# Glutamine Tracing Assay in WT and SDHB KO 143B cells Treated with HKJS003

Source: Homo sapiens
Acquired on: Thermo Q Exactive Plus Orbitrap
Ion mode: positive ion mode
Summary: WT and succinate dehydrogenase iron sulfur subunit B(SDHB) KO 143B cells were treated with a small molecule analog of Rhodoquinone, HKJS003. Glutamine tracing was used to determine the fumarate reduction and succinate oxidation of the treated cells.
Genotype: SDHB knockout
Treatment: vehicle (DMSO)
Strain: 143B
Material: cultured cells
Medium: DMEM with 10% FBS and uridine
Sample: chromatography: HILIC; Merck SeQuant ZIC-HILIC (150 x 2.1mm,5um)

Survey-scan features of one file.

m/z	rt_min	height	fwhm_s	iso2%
263.054	8.75	3.1e5	10	-
421.111	8.75	3.0e5	7	-
519.154	8.75	2.9e5	6	-
80.050	8.75	2.9e5	18	-
157.170	8.75	2.8e5	35	-
264.047	8.75	2.5e5	18	-
298.097	8.75	2.4e5	14	-
198.085	8.77	5.6e5	11	-
399.130	8.77	4.2e5	6	-
83.060	8.77	3.5e5	13	-
115.087	8.77	3.4e5	14	-
82.052	8.77	2.6e5	13	-
200.103	8.77	2.4e5	8	-
114.055	8.77	2.4e5	13	-
443.134	8.77	2.1e5	6	-
92.037	8.79	2.3e5	27	-
582.211	8.82	4.9e5	14	-
184.028	8.82	3.2e5	10	-
263.050	8.82	2.5e5	28	-
339.108	8.84	5.3e5	13	-
156.042	8.84	3.1e5	11	-
592.162	8.86	3.4e5	11	-
91.784	8.86	3.1e5	14	-
120.102	8.86	1.5e5	11	-
97.108	8.86	1.5e5	10	-
140.011	8.89	5.0e5	23	-
134.045	8.89	3.4e5	11	-
265.080	8.89	2.4e5	14	-
71.073	8.89	2.0e5	13	-
758.220	8.89	1.6e5	13	-
74.061	8.91	4.2e5	18	-
207.059	8.91	2.9e5	17	-
75.057	8.91	2.6e5	7	-
561.195	8.91	2.6e5	10	-
480.654	8.91	2.5e5	10	-
135.042	8.91	2.2e5	10	-
155.129	8.94	4.5e5	151	-
138.058	8.94	4.2e5	9	-
304.187	8.94	3.5e5	10	-
578.228	8.94	3.4e5	9	-
405.095	8.94	3.3e5	9	-
469.657	8.94	2.9e5	10	-
449.088	8.94	1.5e5	9	-
378.124	8.96	4.3e5	13	-
390.125	8.96	3.3e5	14	-
121.088	8.96	9.5e4	191	-
170.093	9.03	2.1e5	9	-
284.053	9.03	1.5e5	11	-
431.028	9.03	1.1e5	19	-
154.091	9.03	9.9e4	6	-
264.055	9.03	9.6e4	19	-
430.030	9.05	1.1e5	9	-
228.171	9.05	9.5e4	19	-
85.042	9.08	8.8e4	14	-
165.068	9.08	7.4e4	29	-
91.054	9.08	7.1e4	23	-
119.086	9.08	6.1e4	45	-
194.033	9.10	7.6e4	10	-
97.041	9.10	6.8e4	10	-
310.114	9.10	6.4e4	9	-
89.068	9.10	4.4e4	35	-
97.029	9.13	1.7e5	6	-
423.079	9.13	1.5e5	9	-
572.068	9.13	1.4e5	11	-
259.114	9.13	1.3e5	7	-
213.040	9.13	1.3e5	10	-
216.014	9.13	1.2e5	11	-
252.124	9.13	4.2e4	11	-
245.113	9.15	4.5e5	16	-
819.124	9.15	3.4e5	9	-
387.153	9.15	2.6e5	13	-
256.144	9.15	1.4e5	13	-
255.147	9.15	1.1e5	9	-
316.056	9.15	9.5e4	9	-
222.116	9.15	8.3e4	36	-
450.067	9.15	7.9e4	16	-
289.977	9.15	7.5e4	7	-
105.063	9.15	4.9e4	19	-
98.061	9.17	5.4e5	10	-
97.029	9.17	3.4e5	6	-
145.063	9.17	3.1e5	10	-
251.127	9.17	2.1e5	13	-
616.045	9.17	1.7e5	11	-
809.011	9.17	1.6e5	14	-
588.076	9.17	1.3e5	13	-
415.123	9.17	1.1e5	7	-
79.042	9.17	8.6e4	181	-
283.130	9.17	8.0e4	16	-
82.066	9.17	7.7e4	20	-
482.405	9.17	7.1e4	43	-
213.148	9.17	6.7e4	10	-
160.133	9.17	4.5e4	9	-
199.133	9.17	4.5e4	10	-
74.061	9.20	4.1e5	33	-
109.029	9.20	2.3e5	9	-
127.039	9.20	2.1e5	10	-
289.144	9.20	2.0e5	22	-
169.063	9.20	1.7e5	10	-
408.164	9.20	1.5e5	9	-
194.085	9.20	1.5e5	34	-
616.152	9.20	1.2e5	10	-
124.043	9.20	8.8e4	14	-
170.058	9.20	7.4e4	24	-
81.034	9.20	7.1e4	9	-
246.110	9.20	7.0e4	14	-
156.066	9.20	6.3e4	9	-
399.250	9.20	6.1e4	295	-
140.071	9.20	6.1e4	16	-
75.103	9.20	3.9e4	6	-
96.081	9.22	4.2e5	154	-
250.130	9.22	1.9e5	14	-
325.056	9.22	1.8e5	11	-
108.045	9.22	1.4e5	11	-
74.095	9.22	1.2e5	19	-
757.089	9.22	1.1e5	13	-
113.048	9.22	8.8e4	9	-
97.042	9.22	8.0e4	7	-
324.059	9.22	7.8e4	9	-
134.064	9.22	7.7e4	27	-
136.066	9.22	6.7e4	13	-
94.046	9.22	6.5e4	27	-
127.052	9.22	6.5e4	7	-
280.162	9.22	3.9e4	13	-
166.123	9.22	3.4e4	14	-
83.061	9.24	5.0e5	7	-
232.170	9.24	4.6e4	214	-
89.057	9.24	3.9e4	12	-
142.159	9.24	3.0e4	13	-
260.053	9.27	2.3e5	11	-
91.055	9.27	6.6e4	116	-
209.033	9.27	5.1e4	14	-
158.081	9.27	4.9e4	25	-
708.511	9.27	4.8e4	10	-
426.991	9.29	9.3e4	16	-
182.081	9.29	6.4e4	47	-
646.044	9.29	6.2e4	10	-
526.432	9.29	4.5e4	53	-
436.342	9.29	3.8e4	12	-
288.147	9.32	1.6e5	12	-
813.137	9.32	1.5e5	10	-
652.053	9.32	1.4e5	12	-
340.028	9.32	1.2e5	20	-
199.015	9.32	9.4e4	19	-
261.079	9.32	5.3e4	10	-
310.098	9.32	4.7e4	36	-
150.061	9.32	3.6e4	9	-
241.031	9.34	3.1e5	14	-
105.045	9.34	9.2e4	33	-
262.103	9.34	7.9e4	27	-
276.119	9.34	6.8e4	13	-
376.053	9.34	6.7e4	10	-
106.053	9.34	6.5e4	110	-
190.050	9.34	3.8e4	9	-
214.969	9.36	8.1e4	12	-
191.066	9.36	8.1e4	12	-
119.084	9.36	7.4e4	45	-
279.686	9.36	7.0e4	23	-
232.095	9.36	4.8e4	12	-
93.045	9.36	4.7e4	12	-
234.185	9.36	3.9e4	10	-
178.036	9.36	3.7e4	42	-
231.098	9.39	3.1e5	14	-
139.018	9.39	1.8e5	50	-
280.150	9.39	1.6e5	10	-
156.991	9.39	1.6e5	20	-
112.112	9.39	1.4e5	9	-
196.010	9.39	1.3e5	9	-
259.129	9.39	1.1e5	10	-
336.087	9.39	1.1e5	13	-
228.037	9.39	1.0e5	10	-
389.122	9.39	9.9e4	9	-
427.106	9.39	8.9e4	10	-
235.093	9.39	6.5e4	16	-
222.112	9.39	4.3e4	35	-
513.140	9.39	4.3e4	6	-
213.124	9.39	3.5e4	17	-
248.124	9.39	3.4e4	12	-
214.108	9.39	3.3e4	12	-
299.121	9.41	5.1e5	9	-
399.145	9.41	4.9e5	10	-
204.134	9.41	4.5e5	7	-
225.173	9.41	3.9e5	9	-
275.171	9.41	3.2e5	9	-
284.172	9.41	2.2e5	9	-
101.108	9.41	2.0e5	56	-
303.178	9.41	1.9e5	9	-
129.139	9.41	1.8e5	9	-
335.090	9.41	1.8e5	12	-
312.178	9.41	1.8e5	7	-
304.138	9.41	1.5e5	9	-
250.051	9.41	1.5e5	7	-
283.153	9.41	1.1e5	10	-
347.167	9.41	1.1e5	7	-
284.033	9.41	1.0e5	10	-
436.075	9.41	8.7e4	9	-
315.095	9.41	8.4e4	6	-
176.069	9.41	8.3e4	7	-
402.135	9.41	8.2e4	7	-
203.223	9.41	7.2e4	6	-
401.139	9.41	7.0e4	7	-
321.103	9.41	6.8e4	6	-
89.108	9.41	6.0e4	12	-
157.074	9.41	6.0e4	12	-
561.198	9.41	5.2e4	9	-
192.088	9.41	5.1e4	13	-
278.136	9.41	4.2e4	9	-
193.085	9.41	3.9e4	10	-
253.023	9.41	3.5e4	12	-
236.108	9.41	3.3e4	9	-
234.077	9.44	3.0e5	10	-
289.162	9.44	2.5e5	7	-
330.073	9.44	2.5e5	10	-
222.029	9.44	1.7e5	13	-
261.156	9.44	1.3e5	9	-
282.182	9.44	1.0e5	7	-
274.990	9.44	9.4e4	9	-
128.954	9.44	8.6e4	10	-
178.059	9.44	6.7e4	12	-
331.069	9.44	5.4e4	10	-
82.014	9.44	4.2e4	19	-
139.988	9.44	3.9e4	7	-
132.066	9.44	3.4e4	22	-
180.138	9.44	3.2e4	10	-
170.081	9.46	3.4e4	9	-
117.067	9.46	2.9e4	12	-
142.948	9.49	3.0e5	9	-
253.008	9.49	9.6e4	12	-
326.014	9.49	8.3e4	7	-
183.975	9.49	8.1e4	6	-
304.032	9.49	7.8e4	10	-
268.103	9.49	5.2e4	16	-
118.082	9.49	4.9e4	20	-
74.090	9.49	4.8e4	22	-
184.092	9.49	4.3e4	12	-
686.201	9.49	3.8e4	19	-
200.165	9.49	3.4e4	6	-
75.103	9.49	3.2e4	13	-
225.185	9.49	3.0e4	23	-
167.154	9.51	1.3e5	301	-
342.017	9.51	8.7e4	7	-
262.907	9.51	7.0e4	6	-
220.118	9.51	5.0e4	85	-
133.080	9.51	4.0e4	23	-
185.184	9.51	4.0e4	20	-
205.004	9.51	3.2e4	46	-
380.858	9.53	6.8e4	6	-
134.057	9.53	4.9e4	20	-
259.957	9.53	3.7e4	19	-
220.170	9.53	3.7e4	36	-
456.840	9.53	3.6e4	11	-
168.978	9.53	3.2e4	10	-
131.165	9.53	3.0e4	40	-
132.166	9.53	2.9e4	14	-
358.876	9.56	1.2e5	22	-
221.077	9.56	9.7e4	14	-
105.104	9.56	6.8e4	22	-
421.983	9.56	6.2e4	13	-
381.952	9.56	5.1e4	22	-
142.026	9.56	4.5e4	7	-
126.078	9.56	3.5e4	33	-
498.809	9.56	3.5e4	6	-
236.164	9.56	3.2e4	10	-
203.007	9.58	2.5e5	80	-
263.124	9.58	1.9e5	13	-
357.934	9.58	1.1e5	24	-
104.111	9.58	1.1e5	16	-
460.824	9.58	8.2e4	14	-
357.056	9.58	7.6e4	13	-
310.086	9.58	7.4e4	55	-
501.950	9.58	5.0e4	14	-
116.053	9.58	4.6e4	55	-
418.843	9.58	3.2e4	17	-
123.092	9.58	2.6e4	11	-
161.096	9.58	2.4e4	13	-
438.842	9.61	2.5e5	16	-
209.059	9.61	1.5e5	14	-
414.884	9.61	1.2e5	20	-
248.088	9.61	6.4e4	13	-
380.132	9.61	5.7e4	10	-
180.102	9.61	4.4e4	19	-
97.040	9.61	3.9e4	49	-
416.860	9.63	5.0e5	13	-
461.918	9.63	1.8e5	17	-
140.011	9.63	1.3e5	17	-
638.928	9.63	1.1e5	11	-
300.984	9.63	9.4e4	72	-
433.887	9.63	7.8e4	14	-
312.105	9.63	5.7e4	48	-
253.093	9.63	5.0e4	17	-
223.169	9.63	4.7e4	196	-
207.005	9.63	4.3e4	9	-
100.022	9.63	4.2e4	7	-
316.895	9.63	4.1e4	10	-
476.827	9.63	3.9e4	11	-
454.816	9.63	3.7e4	11	-
104.098	9.63	3.4e4	7	-
144.982	9.65	5.3e5	167	-
336.894	9.65	3.1e5	17	-
290.146	9.65	2.7e5	13	-
98.985	9.65	2.5e5	17	-
338.076	9.65	2.3e5	11	-
309.095	9.65	1.7e5	56	-
239.069	9.65	8.3e4	13	-
81.034	9.65	4.5e4	13	-
133.060	9.65	4.5e4	19	-
154.098	9.65	3.5e4	10	-
85.042	9.65	3.5e4	14	-
237.185	9.65	3.4e4	19	-
245.057	9.68	4.3e5	17	-
134.027	9.68	3.3e5	13	-
267.064	9.68	3.2e5	11	-
109.029	9.68	2.9e5	14	-
279.992	9.68	1.1e5	16	-
104.111	9.68	9.1e4	14	-
160.043	9.68	9.0e4	16	-
377.969	9.68	6.6e4	14	-
272.053	9.68	5.1e4	13	-
280.162	9.68	3.9e4	14	-
660.910	9.68	3.9e4	7	-
139.988	9.68	3.5e4	10	-
192.175	9.68	3.2e4	16	-
88.022	9.70	4.9e5	14	-
278.994	9.70	4.2e5	14	-
224.072	9.70	3.5e5	13	-
376.971	9.70	2.5e5	14	-
322.016	9.70	1.7e5	16	-
378.966	9.70	1.2e5	13	-
196.961	9.70	5.2e4	10	-
218.984	9.70	4.6e4	75	-
570.458	9.70	4.5e4	59	-
206.154	9.70	4.0e4	13	-
262.074	9.70	3.7e4	10	-
654.770	9.70	3.5e4	11	-
476.944	9.70	3.5e4	10	-
156.133	9.70	3.4e4	13	-
137.107	9.70	3.4e4	11	-
400.244	9.70	3.3e4	26	-
261.030	9.70	3.2e4	9	-
185.129	9.70	2.7e4	9	-
131.118	9.72	5.0e5	24	9
320.021	9.72	4.2e5	16	-
280.990	9.72	1.8e5	16	-
321.018	9.72	1.0e5	17	-
184.048	9.72	9.6e4	10	-
315.102	9.72	7.4e4	48	-
474.948	9.72	6.9e4	14	-
186.196	9.72	4.8e4	13	-
168.138	9.72	4.1e4	32	-
159.100	9.72	3.8e4	43	-
235.004	9.72	3.7e4	11	-
262.140	9.75	3.3e5	12	-
306.095	9.75	1.7e5	20	-
283.019	9.75	1.5e5	20	-
304.162	9.75	1.3e5	12	-
398.953	9.75	6.5e4	16	-
396.861	9.75	6.5e4	19	-
225.016	9.75	5.5e4	16	-
124.059	9.75	3.7e4	43	-
578.776	9.75	3.5e4	14	-
202.144	9.75	3.5e4	20	-
253.180	9.75	2.7e4	12	-
243.026	9.77	3.5e5	13	-
261.037	9.77	1.6e5	14	-
256.928	9.77	7.4e4	19	-
292.103	9.77	5.6e4	10	-
167.082	9.77	5.3e4	79	-
380.858	9.77	4.9e4	10	-
293.099	9.77	4.4e4	14	-
335.090	9.77	4.2e4	14	-
333.300	9.77	3.4e4	7	-
240.925	9.77	3.3e4	6	-
344.228	9.77	3.2e4	13	-
160.133	9.77	3.0e4	23	-
316.127	9.80	4.9e5	12	-
310.113	9.80	2.2e5	10	-
313.122	9.80	1.4e5	10	-
335.932	9.80	3.9e4	16	-
234.185	9.80	3.8e4	26	-
126.103	9.80	3.8e4	29	-
311.110	9.82	1.3e5	12	-
297.120	9.82	1.3e5	12	-
219.005	9.82	9.8e4	12	-
314.120	9.82	9.6e4	12	-
298.116	9.82	9.5e4	17	-
394.353	9.82	5.4e4	198	-
459.067	9.82	4.8e4	16	-
237.016	9.82	4.5e4	7	-
313.029	9.82	3.7e4	9	-
220.206	9.82	3.6e4	14	-
117.068	9.82	3.2e4	17	-
208.133	9.82	2.9e4	19	-
107.086	9.82	2.9e4	12	-
205.082	9.84	1.4e5	14	-
273.037	9.84	1.3e5	13	-
258.663	9.84	6.1e4	19	-
210.113	9.84	3.0e4	13	-
184.082	9.87	6.9e4	12	-
210.099	9.87	6.8e4	14	-
211.096	9.87	4.7e4	12	-
316.101	9.87	3.8e4	39	-
